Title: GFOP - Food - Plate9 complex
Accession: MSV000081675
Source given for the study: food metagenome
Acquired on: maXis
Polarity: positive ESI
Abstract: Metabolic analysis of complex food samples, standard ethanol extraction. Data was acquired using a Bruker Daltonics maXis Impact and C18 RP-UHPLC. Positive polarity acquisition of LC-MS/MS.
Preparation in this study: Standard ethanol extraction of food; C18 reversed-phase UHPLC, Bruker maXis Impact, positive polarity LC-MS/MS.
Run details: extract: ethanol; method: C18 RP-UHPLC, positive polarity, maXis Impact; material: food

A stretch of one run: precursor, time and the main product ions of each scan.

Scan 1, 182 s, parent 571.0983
293.012	14
301.073	100
302.076	13
303.070	5

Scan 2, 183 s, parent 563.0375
156.012	5
293.015	100
294.016	17
295.012	13
311.026	5
345.001	7

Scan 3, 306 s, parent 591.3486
233.132	13
278.190	100
279.193	22

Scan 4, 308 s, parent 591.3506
233.133	12
278.191	100
279.193	20

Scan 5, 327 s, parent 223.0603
149.011	27
191.002	29
207.030	52
209.013	100
210.015	27

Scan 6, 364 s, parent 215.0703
103.006	16
156.085	19
184.112	96
212.109	100

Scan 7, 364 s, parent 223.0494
131.002	35
149.009	31
184.113	100
212.107	98

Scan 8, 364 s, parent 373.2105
60.083	5
268.097	100
269.099	14
286.107	8
336.119	40

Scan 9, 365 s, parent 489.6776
268.097	27
269.099	5
305.082	4
314.086	24
316.085	4
319.097	13
328.102	49
329.104	6
333.113	36
334.099	8
342.117	100
343.120	11
388.107	8
489.678	8

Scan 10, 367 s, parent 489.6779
268.096	53
269.101	13
305.081	6
314.087	36
315.086	4
316.085	9
319.100	22
328.101	67
329.105	6
333.114	32
334.096	13
342.117	100
343.121	9
360.072	4
378.086	4
388.106	9
416.098	10
489.674	5

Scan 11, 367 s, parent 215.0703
162.094	32
184.111	80
212.107	100

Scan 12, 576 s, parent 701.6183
215.182	5
355.297	13
384.327	100
385.328	28
401.356	60
402.360	15
665.596	32
666.598	22
667.610	6
698.471	15
698.967	12
699.478	25
699.975	12

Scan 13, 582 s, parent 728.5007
117.089	6
203.051	6
284.814	5
728.498	100

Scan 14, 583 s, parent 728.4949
117.091	4
389.249	6
728.497	100

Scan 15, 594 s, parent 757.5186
117.091	4
157.104	4
184.073	98
563.386	5
755.435	4
757.516	100

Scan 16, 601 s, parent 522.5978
270.316	5
522.597	100

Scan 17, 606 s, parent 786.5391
184.073	100
185.077	7
786.539	47

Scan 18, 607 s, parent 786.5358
184.073	100
185.076	5
786.541	40

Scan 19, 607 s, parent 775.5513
109.104	5
117.092	20
157.124	10
175.134	11
184.073	36
185.077	8
186.121	7
291.219	5
367.316	6
387.238	5
389.253	7
505.329	7
561.359	6
563.378	14
605.551	100
606.551	35
621.427	9
622.430	6
679.450	7

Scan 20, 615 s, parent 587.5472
587.464	5
587.550	100

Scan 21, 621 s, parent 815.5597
175.138	2
184.073	38
185.075	2
186.132	3
313.195	2
389.233	3
447.293	2
505.338	2
621.419	3
675.627	11
676.629	5
679.466	2
795.537	3
813.659	2
813.697	3
815.558	100

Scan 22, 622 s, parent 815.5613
117.090	3
184.074	47
185.067	3
190.899	4
233.174	4
505.334	4
675.629	12
676.631	5
813.692	4
815.557	100

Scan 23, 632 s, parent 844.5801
117.089	4
157.099	4
175.137	4
184.073	4
186.126	3
215.164	2
273.190	2
389.243	2
403.434	2
447.297	6
563.382	2
621.407	3
661.606	6
662.617	4
679.454	5
701.647	8
702.653	5
703.640	2
737.506	4
795.543	3
844.579	100

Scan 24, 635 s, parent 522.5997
190.903	12
522.597	100

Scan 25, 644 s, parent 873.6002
175.132	4
186.124	3
190.902	3
215.149	2
284.814	3
389.256	3
447.300	4
505.344	3
563.379	2
621.427	3
679.452	2
737.504	3
795.541	2
854.586	3
873.602	100

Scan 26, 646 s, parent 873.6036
117.089	2
157.101	3
175.135	3
203.060	3
447.291	4
505.330	4
563.370	3
621.406	2
622.422	2
680.471	2
738.499	2
871.579	2
873.601	100

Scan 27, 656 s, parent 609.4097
310.318	5
563.551	5
609.411	100

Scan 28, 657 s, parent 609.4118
282.316	5
331.213	4
371.242	3
389.247	5
409.767	4
505.340	7
609.411	100

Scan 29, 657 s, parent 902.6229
117.090	3
157.123	3
175.132	3
447.295	4
505.333	3
563.374	3
622.427	2
679.465	5
795.541	3
796.557	3
902.623	100

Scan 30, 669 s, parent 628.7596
175.134	3
190.901	4
389.256	5
447.291	3
505.339	3
563.385	4
628.759	100

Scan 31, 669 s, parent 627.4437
117.089	33
380.241	34
409.263	39
438.288	39
525.852	31
563.381	31
621.416	39
624.036	100
624.389	42

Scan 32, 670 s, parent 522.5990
190.902	19
522.597	100

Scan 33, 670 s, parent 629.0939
190.903	5
351.223	3
380.246	2
447.295	2
467.315	4
563.372	3
621.413	3
629.091	100

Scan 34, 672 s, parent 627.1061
190.903	32
331.219	40
389.254	47
390.251	38
409.273	44
447.294	37
467.314	74
496.331	29
505.332	36
520.580	31
554.367	28
563.384	47
623.386	29
624.030	100
624.377	68

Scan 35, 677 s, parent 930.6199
87.045	4
99.082	4
157.122	3
177.120	3
200.123	3
417.248	3
475.300	3
533.305	3
591.382	5
649.413	6
707.454	4
708.462	4
881.574	3
928.126	4
928.642	5
930.620	100

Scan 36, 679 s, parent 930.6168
99.077	5
650.425	5
765.504	6
930.618	100

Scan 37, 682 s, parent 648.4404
380.247	4
621.415	5
648.439	100

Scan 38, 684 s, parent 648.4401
157.103	2
337.102	3
351.230	3
438.280	3
447.287	4
505.333	4
563.372	3
648.441	100

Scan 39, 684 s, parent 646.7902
337.105	57
389.248	68
409.267	86
447.297	64
467.316	100
506.339	56
525.348	54
621.433	73

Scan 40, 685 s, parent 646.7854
99.080	59
215.147	62
337.098	71
389.247	60
409.258	58
438.286	100
505.312	57
632.438	58

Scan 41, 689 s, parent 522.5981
190.901	5
522.596	100

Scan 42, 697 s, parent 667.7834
409.769	4
510.565	5
667.787	100

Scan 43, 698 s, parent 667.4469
409.269	4
423.774	3
438.288	5
447.297	4
505.334	3
554.379	3
651.768	4
652.102	3
667.451	100

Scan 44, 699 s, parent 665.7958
136.062	96
186.120	86
311.291	77
409.268	77
417.244	75
475.288	96
496.841	82
505.339	100
510.328	82
516.346	69
533.330	74
663.450	94

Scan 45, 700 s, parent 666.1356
87.046	60
117.088	67
380.242	70
389.247	80
409.267	57
447.292	90
467.308	100
481.808	87
505.334	54
510.561	56
525.856	57
563.371	94
583.393	63
649.427	55
651.443	54
651.771	62

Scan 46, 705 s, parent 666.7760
117.089	20
186.120	20
311.296	25
409.263	31
438.288	25
439.293	18
447.291	25
467.308	21
505.336	24
506.339	25
666.771	100

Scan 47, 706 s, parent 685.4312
667.465	2
685.437	100

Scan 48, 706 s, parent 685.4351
683.442	2
685.437	100

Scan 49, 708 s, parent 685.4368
685.436	100

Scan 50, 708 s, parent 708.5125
439.206	8
440.205	4
495.267	69
496.269	20
551.328	93
552.332	39
553.333	4
607.392	100
608.395	37
609.398	7
663.453	88
664.458	45
665.464	10
708.520	4

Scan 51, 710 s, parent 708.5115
439.205	9
495.267	60
496.268	24
551.331	81
552.333	32
607.391	100
608.395	40
609.399	11
663.454	97
664.459	31
665.464	7
708.513	5

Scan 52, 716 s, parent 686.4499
117.092	5
359.197	4
380.254	4
389.256	3
423.269	4
447.296	3
505.331	3
525.355	3
533.333	3
649.425	3
671.133	4
686.447	100

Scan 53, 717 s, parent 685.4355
438.292	4
452.289	4
510.330	4
525.349	5
533.331	4
559.518	5
670.785	4
683.423	6
685.436	100

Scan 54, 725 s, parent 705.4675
423.263	10
452.289	11
607.394	15
663.459	11
690.468	11
705.464	100

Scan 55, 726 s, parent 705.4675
394.249	8
417.256	8
475.292	7
481.307	7
607.387	9
686.801	10
690.127	12
690.463	21
705.464	100

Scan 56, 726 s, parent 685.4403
380.237	8
438.285	11
447.293	9
683.447	7
685.435	100

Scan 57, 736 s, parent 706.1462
409.765	7
663.459	7
690.129	5
706.144	100

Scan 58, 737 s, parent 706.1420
380.237	7
447.292	5
505.342	4
621.411	5
686.456	4
706.146	100

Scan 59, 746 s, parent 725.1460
87.044	5
423.262	7
475.286	7
481.308	5
533.322	5
685.436	30
686.424	7
706.812	5
707.430	5
707.490	7
709.808	6
725.146	100

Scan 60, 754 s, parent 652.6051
386.306	7
387.304	4
652.604	100

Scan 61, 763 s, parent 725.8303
685.435	25
686.444	11
725.831	100

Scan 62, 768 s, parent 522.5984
381.328	5
522.598	100
